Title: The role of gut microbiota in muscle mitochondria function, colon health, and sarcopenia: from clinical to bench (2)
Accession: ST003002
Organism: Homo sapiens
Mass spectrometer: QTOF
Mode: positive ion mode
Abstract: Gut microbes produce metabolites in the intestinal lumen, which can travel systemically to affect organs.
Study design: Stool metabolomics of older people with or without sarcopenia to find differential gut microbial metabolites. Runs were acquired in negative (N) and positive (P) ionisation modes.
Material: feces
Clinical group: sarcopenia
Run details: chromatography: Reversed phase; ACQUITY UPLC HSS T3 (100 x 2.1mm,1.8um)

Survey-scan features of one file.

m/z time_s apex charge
223.2 402 4.6e2 -
364.3 402 3.5e2 -
305.2 403 4.4e2 -
241.2 403 4.4e2 -
328.2 403 8.5e2 -
625.4 403 4.4e2 -
529.9 404 3.8e2 -
318.3 404 9.3e2 -
390.3 405 4.4e2 -
323.2 405 4.1e2 -
480.2 405 9.5e2 1
89.1 406 3.7e2 -
603.3 406 3.2e2 -
108.0 406 2.6e2 -
621.3 406 6.5e2 -
356.3 406 5.2e2 -
159.0 406 3.9e2 -
267.2 406 3.5e2 -
623.3 407 1.2e3 1
318.3 407 8.7e2 -
346.3 407 8.4e2 -
349.3 407 5.6e2 -
319.3 407 3.6e2 -
647.3 407 4.2e2 -
283.2 407 3.8e2 -
416.2 408 3.8e2 -
241.1 408 3.4e2 -
295.2 409 9.8e2 -
316.3 409 5.4e2 -
253.2 409 3.6e2 -
609.3 409 2.7e2 -
779.4 409 3.4e2 -
325.2 409 2.5e2 -
547.3 410 7.1e2 -
335.2 410 5.6e2 -
307.2 410 5.1e2 -
275.3 410 3.2e2 -
81.1 411 3.4e2 -
645.3 411 3.2e2 -
109.1 411 3.1e2 -
